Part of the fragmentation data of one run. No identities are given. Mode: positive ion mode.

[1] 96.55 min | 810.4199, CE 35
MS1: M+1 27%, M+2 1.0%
(446.502, 10) (460.483, 7) (483.480, 16) (500.503, 24) (501.466, 16) (536.491, 7) (540.484, 6) (558.479, 42) (562.451, 10) (568.444, 17) (584.389, 10) (586.633, 12) (594.555, 8) (612.521, 38) (630.427, 13) (645.560, 7) (671.464, 10) (673.508, 8) (689.431, 29) (699.588, 6) (707.422, 14) (717.452, 31) (735.349, 36) (746.407, 8) (748.589, 16) (764.573, 13) (774.699, 8) (792.349, 100)

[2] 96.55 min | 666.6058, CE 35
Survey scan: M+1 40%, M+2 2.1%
(216.887, 8) (281.247, 6) (291.129, 7) (299.343, 6) (358.884, 7) (379.802, 7) (391.361, 17) (434.709, 7) (465.258, 8) (469.093, 6) (479.488, 14) (480.452, 7) (505.663, 6) (569.775, 7) (573.178, 11) (577.597, 8) (579.427, 6) (593.421, 12) (599.412, 8) (605.775, 7) (621.727, 10) (623.510, 17) (631.359, 14) (633.587, 7) (648.869, 22) (649.558, 100) (650.576, 10) (658.445, 12)

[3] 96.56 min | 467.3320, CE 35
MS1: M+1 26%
(241.105, 15) (243.214, 41) (257.184, 20) (267.163, 18) (269.288, 17) (270.221, 21) (271.255, 24) (281.153, 16) (285.249, 30) (297.153, 13) (298.292, 14) (299.304, 25) (325.309, 24) (327.293, 24) (329.287, 16) (341.306, 45) (353.423, 19) (355.391, 53) (365.247, 22) (369.399, 100) (371.421, 21) (382.379, 57) (383.303, 66) (397.412, 50) (411.391, 17) (425.353, 25) (439.446, 98) (449.386, 90)

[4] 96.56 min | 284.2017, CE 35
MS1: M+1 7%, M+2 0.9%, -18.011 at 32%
(121.964, 11) (129.976, 29) (133.995, 7) (155.999, 32) (156.978, 100) (158.082, 18) (160.001, 12) (161.156, 10) (162.062, 7) (168.040, 16) (170.095, 14) (171.134, 10) (172.060, 12) (174.045, 9) (183.125, 7) (184.091, 15) (185.030, 24) (186.112, 49) (198.241, 12) (199.079, 43) (200.131, 54) (213.212, 12) (214.195, 8) (242.179, 26) (254.242, 7) (256.311, 94) (266.306, 54) (267.274, 7)

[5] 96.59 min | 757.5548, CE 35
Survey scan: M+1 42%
(310.258, 17) (349.368, 17) (389.275, 35) (429.354, 32) (455.413, 19) (467.003, 17) (479.158, 48) (497.448, 48) (501.390, 40) (577.613, 25) (578.420, 23) (582.416, 15) (600.292, 15) (627.014, 29) (627.766, 21) (658.746, 20) (659.627, 35) (689.396, 21) (706.178, 17) (710.292, 38) (711.134, 20) (711.854, 19) (715.083, 17) (722.425, 39) (725.629, 15) (738.631, 45) (739.550, 100) (747.547, 23)

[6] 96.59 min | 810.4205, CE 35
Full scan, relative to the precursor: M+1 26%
(460.459, 7) (483.301, 12) (500.479, 22) (501.419, 18) (502.474, 6) (540.556, 8) (558.398, 47) (562.402, 10) (566.518, 9) (568.530, 8) (576.576, 5) (584.414, 7) (586.404, 8) (612.456, 39) (630.481, 15) (648.425, 4) (671.720, 7) (672.529, 4) (673.507, 5) (689.511, 25) (707.258, 7) (717.312, 29) (735.492, 25) (746.628, 8) (748.552, 18) (764.697, 7) (774.480, 11) (792.365, 100)

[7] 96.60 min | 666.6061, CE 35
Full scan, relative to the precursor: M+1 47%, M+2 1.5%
(307.086, 6) (323.313, 11) (365.293, 10) (371.721, 7) (375.665, 13) (379.274, 7) (383.287, 8) (389.393, 20) (416.932, 12) (462.146, 9) (484.883, 7) (486.799, 7) (497.176, 10) (509.384, 8) (537.475, 9) (538.760, 9) (555.453, 10) (573.228, 6) (574.669, 9) (580.585, 21) (585.785, 14) (594.600, 7) (608.285, 7) (621.482, 7) (622.800, 6) (649.601, 100) (650.957, 16) (658.077, 9)

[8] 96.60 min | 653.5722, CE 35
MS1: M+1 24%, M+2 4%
(183.235, 2) (191.111, 2) (201.087, 8) (219.076, 5) (271.101, 10) (272.148, 7) (273.177, 12) (327.240, 6) (343.144, 4) (355.378, 4) (369.215, 4) (383.410, 46) (387.104, 3) (401.030, 18) (403.419, 5) (429.379, 5) (445.094, 2) (517.306, 8) (520.162, 8) (521.175, 26) (548.546, 3) (556.292, 2) (586.481, 3) (609.636, 3) (635.122, 30) (635.737, 100) (645.190, 2)

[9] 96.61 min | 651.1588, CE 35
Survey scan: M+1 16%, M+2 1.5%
(271.141, 100) (433.086, 4) (475.180, 4) (515.477, 8) (519.133, 64) (565.142, 7) (632.645, 3) (633.489, 3)

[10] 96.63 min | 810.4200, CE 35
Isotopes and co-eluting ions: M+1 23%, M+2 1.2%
(483.423, 8) (499.332, 13) (500.427, 40) (501.449, 17) (558.473, 49) (562.541, 14) (566.356, 14) (568.590, 14) (584.435, 15) (586.474, 13) (594.495, 6) (612.472, 49) (630.397, 24) (645.486, 7) (648.696, 10) (663.977, 8) (671.592, 11) (673.579, 8) (689.302, 35) (707.610, 12) (717.549, 27) (735.396, 25) (746.441, 10) (748.599, 18) (764.651, 11) (774.588, 15) (791.565, 12) (792.483, 100)

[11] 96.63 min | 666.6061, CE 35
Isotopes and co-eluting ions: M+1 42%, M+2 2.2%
(267.122, 6) (322.242, 6) (329.058, 4) (383.089, 4) (407.029, 4) (415.665, 5) (424.245, 7) (449.931, 6) (452.809, 16) (459.354, 4) (479.411, 7) (481.220, 7) (511.378, 5) (533.136, 4) (535.128, 15) (550.164, 4) (554.060, 8) (581.229, 9) (603.462, 6) (605.407, 7) (617.579, 4) (620.262, 5) (623.522, 5) (624.724, 12) (632.614, 15) (643.225, 5) (649.572, 100) (650.650, 7)

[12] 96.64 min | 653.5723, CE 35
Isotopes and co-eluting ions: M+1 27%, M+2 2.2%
(201.098, 5) (219.040, 3) (247.222, 4) (271.061, 17) (272.140, 6) (273.122, 9) (323.399, 3) (340.992, 3) (369.360, 6) (373.297, 6) (383.404, 29) (387.134, 3) (389.316, 9) (401.211, 17) (403.272, 9) (406.894, 5) (415.183, 3) (425.068, 4) (439.302, 5) (443.219, 5) (455.227, 3) (471.563, 6) (517.486, 5) (520.389, 8) (521.206, 17) (567.321, 3) (599.467, 3) (635.691, 100)

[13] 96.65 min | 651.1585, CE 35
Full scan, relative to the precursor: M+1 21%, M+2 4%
(271.064, 100) (403.063, 3) (433.161, 5) (515.406, 5) (519.200, 70) (565.110, 5) (632.720, 6) (633.686, 2)

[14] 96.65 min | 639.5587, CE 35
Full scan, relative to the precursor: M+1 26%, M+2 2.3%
(205.026, 11) (215.151, 6) (218.991, 5) (311.327, 4) (315.260, 3) (367.283, 3) (369.290, 5) (371.353, 5) (387.296, 27) (389.315, 100) (406.907, 51) (421.201, 3) (487.446, 5) (511.221, 5) (539.662, 4) (551.288, 12) (563.391, 4) (565.308, 5) (577.448, 7) (578.669, 9) (579.504, 5) (607.202, 6) (610.691, 6) (611.664, 18) (616.086, 3) (620.889, 17) (621.575, 59) (622.403, 7)

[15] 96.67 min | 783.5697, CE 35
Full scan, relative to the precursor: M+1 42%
(291.088, 4) (331.188, 4) (427.254, 6) (442.081, 4) (448.342, 8) (479.750, 12) (490.107, 7) (493.367, 5) (503.396, 9) (505.352, 9) (509.734, 6) (521.589, 12) (523.061, 20) (560.440, 6) (578.165, 9) (586.704, 6) (595.443, 5) (613.471, 5) (628.498, 7) (643.493, 100) (656.510, 4) (671.575, 5) (741.562, 12) (748.632, 14) (752.335, 12) (765.475, 33) (766.426, 38) (769.030, 5)

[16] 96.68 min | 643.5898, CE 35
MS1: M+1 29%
(223.175, 8) (269.090, 6) (279.075, 8) (292.351, 9) (333.122, 9) (334.087, 9) (341.038, 7) (371.313, 25) (373.174, 5) (384.435, 5) (402.963, 5) (451.376, 8) (459.360, 100) (503.322, 9) (522.982, 7) (532.332, 8) (561.424, 6) (570.495, 5) (573.381, 8) (595.022, 9) (602.473, 8) (603.170, 13) (609.309, 9) (613.260, 9) (616.054, 5) (622.552, 7) (626.527, 65) (627.377, 22)

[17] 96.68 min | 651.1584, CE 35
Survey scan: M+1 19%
(271.078, 100) (403.321, 3) (433.196, 7) (475.252, 3) (515.419, 6) (519.202, 73) (565.189, 5) (632.544, 3) (633.475, 7)

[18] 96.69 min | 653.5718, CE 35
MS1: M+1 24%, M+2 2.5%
(215.091, 4) (243.181, 4) (247.060, 3) (257.241, 3) (271.126, 19) (272.148, 10) (273.218, 12) (323.309, 4) (351.349, 2) (355.417, 4) (369.355, 6) (371.060, 3) (383.379, 25) (385.185, 3) (387.234, 5) (389.367, 7) (401.397, 17) (403.354, 7) (447.184, 3) (516.204, 2) (521.138, 32) (523.519, 5) (533.054, 2) (567.090, 4) (591.734, 2) (593.624, 3) (607.447, 2) (635.650, 100)

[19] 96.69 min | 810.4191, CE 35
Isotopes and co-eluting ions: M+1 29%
(483.479, 14) (500.450, 28) (501.429, 27) (502.465, 9) (540.502, 13) (558.461, 39) (559.506, 21) (562.534, 16) (566.542, 9) (584.421, 9) (586.418, 13) (612.540, 38) (613.573, 13) (630.321, 30) (631.467, 10) (648.651, 10) (671.495, 10) (689.456, 34) (690.462, 13) (717.395, 24) (718.503, 12) (735.474, 24) (736.454, 13) (746.517, 10) (748.524, 21) (774.493, 13) (792.488, 100) (793.578, 40)

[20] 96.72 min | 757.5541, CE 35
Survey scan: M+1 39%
(221.166, 3) (249.212, 9) (265.069, 7) (267.165, 3) (281.183, 100) (295.214, 4) (325.203, 4) (341.205, 15) (347.231, 5) (370.224, 4) (414.977, 4) (429.124, 28) (479.552, 5) (488.219, 3) (497.326, 12) (501.447, 7) (503.056, 32) (514.653, 3) (526.448, 5) (587.385, 4) (628.600, 5) (657.327, 3) (659.829, 5) (664.751, 4) (712.414, 3) (739.675, 34) (740.507, 6) (749.987, 3)

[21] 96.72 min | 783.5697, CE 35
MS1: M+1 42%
(433.299, 8) (450.385, 13) (454.757, 8) (485.171, 22) (501.564, 25) (503.324, 15) (521.047, 9) (523.588, 12) (551.886, 9) (583.340, 23) (604.486, 8) (619.395, 35) (643.616, 100) (686.830, 12) (693.422, 8) (710.792, 12) (717.992, 13) (724.795, 10) (725.606, 9) (733.903, 8) (735.648, 9) (740.010, 12) (740.942, 11) (746.286, 13) (748.750, 24) (752.631, 14) (765.065, 16) (766.611, 79)

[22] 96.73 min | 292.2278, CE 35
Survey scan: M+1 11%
(95.049, 3) (96.919, 2) (97.947, 15) (107.006, 3) (109.987, 11) (111.994, 31) (120.911, 3) (124.061, 3) (135.070, 3) (136.024, 3) (147.989, 3) (150.129, 3) (151.973, 100) (154.014, 3) (166.061, 24) (178.088, 10) (180.133, 4) (194.051, 3) (206.026, 2) (209.037, 8) (220.259, 4) (232.111, 6) (236.216, 16) (238.301, 6) (248.103, 10) (250.213, 33) (264.330, 45) (274.187, 87)

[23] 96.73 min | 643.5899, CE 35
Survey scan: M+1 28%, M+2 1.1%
(266.989, 5) (288.895, 6) (356.989, 4) (403.338, 8) (415.383, 4) (439.297, 5) (444.274, 6) (445.385, 6) (459.242, 100) (463.252, 4) (465.662, 6) (543.634, 6) (553.990, 5) (558.444, 4) (559.651, 4) (563.758, 10) (586.535, 6) (587.450, 5) (591.685, 6) (595.228, 6) (597.280, 8) (598.272, 4) (599.787, 4) (608.190, 5) (614.556, 4) (616.462, 6) (626.488, 47) (627.589, 9)

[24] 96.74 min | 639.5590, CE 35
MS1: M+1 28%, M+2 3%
(187.107, 4) (199.779, 8) (205.033, 9) (249.305, 5) (250.306, 6) (319.203, 4) (359.047, 6) (369.317, 19) (371.365, 12) (377.075, 4) (387.189, 52) (389.245, 100) (406.856, 74) (449.063, 4) (457.757, 4) (486.872, 4) (540.820, 4) (553.454, 4) (563.412, 3) (577.514, 4) (580.845, 5) (581.620, 7) (582.281, 4) (607.563, 8) (611.475, 19) (614.013, 4) (621.152, 81) (621.782, 39)

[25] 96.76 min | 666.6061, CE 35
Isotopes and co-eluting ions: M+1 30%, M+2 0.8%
(298.035, 29) (355.169, 28) (393.346, 15) (396.962, 12) (413.231, 25) (418.380, 18) (425.403, 12) (439.491, 12) (455.856, 16) (465.539, 13) (502.417, 10) (519.358, 11) (520.445, 13) (527.247, 17) (529.318, 13) (537.946, 16) (554.585, 13) (578.585, 10) (602.937, 17) (609.521, 29) (617.672, 22) (620.435, 19) (624.140, 21) (633.749, 50) (635.506, 17) (648.406, 100) (649.164, 28) (650.371, 12)

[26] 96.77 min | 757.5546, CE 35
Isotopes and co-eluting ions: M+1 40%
(221.067, 5) (249.055, 18) (265.117, 18) (281.084, 100) (327.045, 5) (341.156, 23) (354.179, 4) (355.278, 4) (399.476, 4) (415.089, 16) (429.121, 29) (440.323, 5) (453.169, 4) (469.199, 9) (479.474, 12) (481.491, 4) (497.594, 13) (501.445, 12) (502.963, 55) (524.334, 4) (525.495, 4) (629.842, 5) (674.156, 4) (708.987, 9) (712.553, 7) (739.378, 20) (740.419, 9) (741.251, 6)

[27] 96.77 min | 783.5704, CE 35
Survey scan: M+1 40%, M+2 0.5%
(251.269, 9) (318.390, 8) (348.384, 8) (381.188, 8) (395.182, 8) (396.897, 8) (440.271, 17) (472.327, 16) (485.230, 8) (501.426, 35) (503.381, 23) (505.270, 11) (508.620, 10) (522.710, 11) (562.444, 14) (576.674, 12) (585.589, 8) (613.661, 11) (618.550, 8) (628.408, 11) (633.714, 10) (643.703, 73) (739.479, 14) (749.078, 15) (757.461, 13) (765.646, 50) (766.459, 100) (767.515, 9)

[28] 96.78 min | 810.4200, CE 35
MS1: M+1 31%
(483.451, 11) (499.593, 9) (500.554, 25) (501.492, 21) (540.549, 9) (558.478, 45) (559.503, 13) (566.498, 9) (568.524, 9) (584.405, 11) (586.517, 10) (612.451, 36) (613.558, 17) (630.661, 14) (671.525, 10) (673.529, 9) (689.401, 23) (690.502, 11) (707.548, 12) (717.443, 32) (718.538, 11) (735.503, 28) (736.498, 9) (748.652, 14) (774.474, 12) (775.473, 8) (792.508, 100) (793.515, 43)

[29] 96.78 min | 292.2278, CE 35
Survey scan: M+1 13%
(83.904, 6) (93.002, 2) (94.936, 5) (97.926, 16) (110.037, 9) (112.008, 31) (123.923, 3) (134.068, 2) (136.151, 3) (148.017, 2) (150.034, 3) (151.995, 100) (154.044, 4) (160.029, 3) (166.061, 27) (176.090, 2) (178.133, 10) (180.159, 2) (191.180, 4) (209.199, 4) (220.170, 3) (236.198, 11) (238.282, 4) (246.241, 12) (248.297, 12) (250.231, 31) (256.158, 3) (274.314, 74)

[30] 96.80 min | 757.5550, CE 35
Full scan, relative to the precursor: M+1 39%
(224.996, 2) (248.977, 7) (265.076, 4) (281.113, 100) (298.727, 9) (325.147, 4) (341.164, 21) (378.152, 2) (415.161, 13) (423.118, 4) (425.225, 5) (429.028, 17) (479.343, 4) (501.435, 11) (503.056, 37) (561.378, 3) (563.384, 2) (572.512, 3) (615.635, 3) (628.590, 3) (648.749, 4) (695.610, 2) (699.063, 2) (711.520, 2) (727.400, 3) (739.536, 12) (740.728, 8) (748.704, 5)

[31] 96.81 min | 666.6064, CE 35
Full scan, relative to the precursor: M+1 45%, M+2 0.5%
(205.086, 14) (284.754, 16) (287.260, 16) (319.221, 16) (353.140, 25) (454.556, 14) (469.439, 15) (483.484, 16) (487.062, 17) (491.877, 13) (507.711, 22) (539.666, 12) (543.756, 26) (556.159, 13) (583.217, 17) (598.862, 18) (605.721, 38) (607.059, 22) (609.370, 20) (610.416, 56) (622.652, 44) (625.366, 14) (631.464, 13) (634.350, 22) (635.258, 22) (647.960, 56) (648.705, 100) (649.366, 15)

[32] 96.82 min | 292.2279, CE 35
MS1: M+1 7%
(83.865, 6) (94.973, 4) (97.903, 18) (108.935, 3) (109.931, 12) (112.034, 29) (134.108, 4) (134.995, 3) (136.043, 3) (150.037, 5) (151.954, 100) (153.002, 3) (154.115, 5) (166.049, 28) (178.116, 11) (191.202, 6) (194.098, 4) (209.122, 6) (218.241, 3) (220.259, 6) (232.149, 3) (236.194, 10) (238.283, 5) (246.272, 11) (248.260, 14) (250.210, 31) (264.293, 34) (274.245, 77)

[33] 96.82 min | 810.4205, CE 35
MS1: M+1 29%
(483.419, 13) (500.457, 25) (501.552, 23) (502.527, 7) (540.637, 8) (558.560, 36) (559.465, 18) (562.406, 13) (566.434, 8) (584.502, 7) (612.508, 37) (613.601, 16) (630.404, 22) (671.414, 11) (672.517, 10) (689.460, 33) (690.533, 14) (707.476, 7) (717.386, 31) (718.447, 15) (735.427, 27) (736.493, 9) (746.514, 10) (748.470, 27) (749.592, 10) (774.485, 14) (792.449, 100) (793.554, 50)

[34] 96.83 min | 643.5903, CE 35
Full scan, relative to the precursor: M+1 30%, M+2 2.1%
(220.957, 5) (294.787, 7) (373.208, 8) (378.439, 5) (381.456, 5) (436.213, 5) (459.319, 100) (466.539, 6) (503.803, 6) (523.369, 6) (536.225, 9) (541.099, 7) (556.160, 5) (559.473, 7) (580.434, 5) (581.084, 4) (585.437, 8) (598.404, 17) (599.581, 6) (601.306, 13) (603.387, 4) (609.514, 9) (611.517, 9) (613.382, 4) (616.659, 5) (625.035, 9) (626.618, 72) (627.484, 19)

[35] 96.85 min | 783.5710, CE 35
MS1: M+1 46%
(482.211, 12) (492.516, 7) (501.398, 7) (503.518, 19) (505.369, 15) (521.601, 12) (524.784, 11) (541.602, 9) (583.110, 9) (585.617, 7) (599.436, 7) (611.820, 11) (621.074, 7) (667.567, 8) (682.483, 7) (683.589, 11) (697.669, 7) (698.747, 24) (705.037, 7) (711.366, 9) (712.180, 8) (714.540, 7) (724.186, 7) (739.157, 8) (740.615, 17) (746.221, 8) (747.448, 13) (765.230, 100)

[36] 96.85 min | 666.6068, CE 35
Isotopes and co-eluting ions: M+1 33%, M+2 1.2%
(206.082, 7) (244.868, 6) (291.104, 7) (325.342, 6) (378.892, 8) (411.122, 13) (427.437, 9) (445.244, 9) (451.506, 13) (462.272, 6) (477.540, 10) (514.258, 9) (519.606, 6) (525.661, 7) (537.621, 11) (539.540, 6) (550.971, 7) (552.231, 6) (566.811, 11) (597.337, 10) (599.417, 6) (610.311, 14) (612.503, 9) (617.605, 6) (622.526, 10) (631.453, 14) (648.508, 100) (649.600, 19)

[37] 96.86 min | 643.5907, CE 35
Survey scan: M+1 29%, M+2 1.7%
(337.079, 11) (355.374, 9) (372.243, 20) (375.047, 10) (421.337, 10) (429.318, 9) (443.231, 10) (451.196, 24) (487.089, 13) (490.477, 10) (491.352, 11) (493.325, 13) (509.847, 13) (512.831, 16) (533.607, 13) (539.433, 10) (543.237, 10) (565.368, 17) (575.591, 11) (597.099, 13) (599.499, 9) (600.131, 11) (607.386, 13) (611.386, 16) (621.926, 11) (625.201, 100) (625.954, 48) (626.628, 12)

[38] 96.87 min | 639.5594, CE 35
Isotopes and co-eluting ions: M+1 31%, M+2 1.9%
(205.030, 7) (219.182, 8) (245.274, 8) (387.169, 38) (388.432, 9) (389.376, 100) (406.882, 64) (407.842, 5) (447.032, 5) (460.005, 4) (479.394, 3) (493.948, 5) (497.958, 6) (525.571, 4) (527.699, 6) (529.249, 4) (541.555, 9) (547.543, 4) (555.316, 6) (567.299, 6) (575.177, 3) (589.427, 5) (604.104, 11) (607.696, 4) (609.484, 9) (611.719, 28) (621.356, 85) (621.991, 17)

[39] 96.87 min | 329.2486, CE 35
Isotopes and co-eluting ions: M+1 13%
(109.063, 11) (123.026, 6) (136.991, 100) (151.096, 39) (163.036, 14) (165.080, 16) (174.949, 9) (177.080, 31) (179.020, 10) (189.105, 7) (191.033, 90) (203.052, 9) (204.995, 32) (214.137, 6) (217.143, 10) (231.039, 12) (233.130, 10) (245.194, 14) (246.258, 8) (247.255, 11) (249.194, 5) (250.215, 7) (259.137, 9) (268.256, 6) (273.035, 7) (286.277, 12) (310.210, 95) (311.323, 50)

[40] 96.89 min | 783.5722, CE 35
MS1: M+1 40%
(371.297, 10) (377.284, 11) (444.503, 13) (493.128, 9) (505.331, 14) (508.710, 14) (521.572, 9) (523.285, 17) (526.546, 11) (537.396, 20) (547.482, 15) (554.678, 11) (563.494, 14) (584.088, 14) (643.305, 8) (656.377, 8) (694.365, 12) (698.220, 13) (705.281, 9) (711.548, 22) (729.897, 11) (739.500, 16) (742.229, 11) (746.306, 11) (747.445, 31) (764.449, 48) (765.408, 100) (779.446, 11)

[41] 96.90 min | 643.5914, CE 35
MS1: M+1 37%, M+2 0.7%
(197.082, 19) (237.172, 12) (278.967, 6) (281.171, 8) (355.216, 16) (363.154, 12) (369.235, 6) (387.307, 10) (404.363, 6) (433.415, 15) (457.519, 15) (464.226, 12) (465.388, 10) (468.420, 8) (474.700, 6) (491.113, 10) (499.707, 7) (503.552, 12) (505.308, 5) (514.256, 5) (561.211, 11) (563.252, 7) (580.598, 10) (590.568, 6) (615.348, 10) (618.697, 7) (625.371, 100) (626.670, 12)

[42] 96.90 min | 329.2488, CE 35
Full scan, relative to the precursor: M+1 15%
(108.974, 10) (123.077, 6) (136.947, 100) (149.011, 11) (151.048, 45) (162.977, 19) (165.065, 22) (175.089, 6) (176.975, 33) (178.038, 6) (179.109, 12) (189.227, 10) (191.074, 95) (192.146, 10) (203.090, 9) (205.139, 28) (217.091, 15) (231.088, 13) (233.175, 11) (245.124, 12) (246.149, 7) (247.209, 11) (250.272, 6) (259.138, 11) (273.213, 11) (286.344, 13) (310.260, 76) (311.341, 24)

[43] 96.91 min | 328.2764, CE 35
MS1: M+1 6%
(97.000, 4) (108.928, 5) (128.859, 9) (137.067, 4) (143.014, 6) (150.088, 4) (154.986, 5) (169.067, 4) (175.036, 5) (177.083, 11) (189.095, 4) (191.157, 14) (192.128, 7) (213.122, 8) (215.127, 5) (227.122, 6) (228.098, 4) (231.022, 4) (245.207, 4) (246.114, 9) (249.285, 8) (250.303, 6) (268.143, 5) (285.256, 5) (286.222, 8) (291.313, 4) (309.236, 100) (310.211, 76)

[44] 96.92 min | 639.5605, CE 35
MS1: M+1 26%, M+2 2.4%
(197.015, 47) (205.075, 25) (215.009, 25) (372.355, 12) (388.225, 18) (389.360, 34) (390.426, 32) (391.291, 12) (431.397, 53) (449.189, 93) (463.428, 16) (475.463, 30) (489.585, 50) (501.598, 29) (503.465, 74) (515.548, 49) (517.664, 14) (529.590, 36) (531.334, 15) (543.622, 29) (545.482, 59) (557.443, 22) (559.517, 40) (571.463, 33) (585.294, 25) (599.765, 12) (622.678, 60) (623.561, 100)

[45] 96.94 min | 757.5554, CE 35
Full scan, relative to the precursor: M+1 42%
(249.131, 12) (309.304, 18) (348.395, 15) (373.248, 11) (417.427, 11) (448.508, 11) (461.302, 11) (465.357, 24) (497.494, 37) (501.452, 48) (565.292, 14) (566.297, 22) (569.535, 11) (605.515, 11) (609.372, 16) (619.079, 25) (659.039, 12) (667.346, 15) (673.732, 14) (694.404, 25) (697.522, 39) (704.300, 20) (711.229, 11) (716.065, 12) (721.536, 41) (738.364, 100) (739.162, 46) (739.844, 18)

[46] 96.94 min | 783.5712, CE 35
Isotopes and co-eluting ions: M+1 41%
(279.307, 23) (322.998, 16) (324.374, 53) (367.200, 16) (381.328, 15) (395.197, 15) (421.032, 17) (453.497, 19) (505.612, 31) (521.616, 53) (529.871, 20) (541.524, 24) (573.605, 23) (586.338, 16) (593.792, 25) (603.327, 24) (678.957, 21) (693.698, 25) (699.124, 17) (704.529, 19) (737.219, 36) (738.586, 17) (741.180, 15) (746.768, 19) (748.236, 19) (755.149, 22) (764.602, 70) (765.558, 100)

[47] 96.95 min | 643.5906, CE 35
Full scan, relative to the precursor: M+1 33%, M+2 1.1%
(197.106, 23) (198.061, 20) (217.111, 17) (372.151, 18) (374.403, 12) (391.483, 12) (450.522, 13) (451.199, 48) (459.399, 14) (475.260, 12) (484.711, 12) (490.486, 14) (491.551, 32) (501.509, 12) (504.559, 41) (517.435, 21) (531.329, 16) (544.378, 17) (545.480, 21) (559.551, 21) (561.357, 21) (572.631, 35) (594.387, 29) (601.432, 13) (607.472, 36) (613.661, 16) (625.513, 100) (626.553, 31)

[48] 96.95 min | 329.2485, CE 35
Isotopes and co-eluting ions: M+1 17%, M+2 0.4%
(109.020, 10) (136.938, 99) (149.104, 8) (151.016, 38) (162.987, 15) (165.082, 17) (175.143, 9) (177.100, 37) (178.007, 5) (179.141, 10) (189.098, 12) (191.097, 100) (192.150, 8) (203.123, 8) (205.127, 32) (215.102, 5) (217.192, 11) (219.088, 5) (231.117, 14) (233.127, 9) (245.115, 11) (246.126, 11) (247.202, 7) (259.254, 11) (273.199, 8) (286.316, 7) (310.218, 64) (311.294, 26)

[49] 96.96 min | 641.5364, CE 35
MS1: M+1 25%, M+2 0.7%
(197.019, 65) (205.171, 28) (215.076, 22) (387.292, 12) (388.283, 16) (389.324, 20) (390.400, 27) (407.908, 22) (431.274, 32) (449.177, 100) (461.393, 16) (463.364, 11) (475.490, 29) (477.237, 13) (489.499, 47) (501.504, 31) (503.573, 57) (515.408, 37) (517.507, 18) (529.578, 38) (543.498, 34) (545.533, 46) (557.490, 31) (559.427, 35) (571.477, 13) (585.572, 28) (622.617, 40) (623.519, 70)

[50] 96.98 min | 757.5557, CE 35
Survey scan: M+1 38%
(285.186, 13) (315.084, 9) (317.279, 12) (346.096, 9) (369.305, 12) (391.057, 14) (463.506, 24) (479.572, 25) (484.480, 10) (495.295, 19) (497.341, 77) (501.505, 34) (529.263, 10) (552.206, 10) (575.494, 23) (593.459, 12) (624.626, 10) (628.611, 12) (658.663, 10) (663.594, 19) (682.260, 20) (683.014, 11) (695.819, 10) (713.592, 13) (726.498, 10) (738.512, 45) (739.440, 100) (740.664, 16)

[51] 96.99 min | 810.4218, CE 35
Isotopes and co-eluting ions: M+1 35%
(460.225, 9) (483.460, 13) (499.691, 10) (500.529, 31) (501.501, 23) (540.633, 16) (558.467, 54) (562.636, 10) (566.397, 13) (568.532, 14) (584.580, 14) (586.587, 14) (594.617, 10) (612.429, 54) (630.585, 21) (648.581, 9) (671.427, 13) (673.563, 9) (689.560, 30) (707.596, 8) (717.505, 34) (735.478, 27) (746.554, 17) (748.600, 29) (764.656, 13) (774.562, 17) (791.935, 36) (792.623, 100)

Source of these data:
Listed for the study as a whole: Petroselinum crispum, blank sample
Acquired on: LTQ-FT (Thermo Fisher Scientific)
Sample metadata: organism: Petroselinum crispum; cultivar: Paramount; tissue: root; treatment: cultivation shelf grown, 34S labeled
Dataset: LC-MS analysis of parsley
Accession: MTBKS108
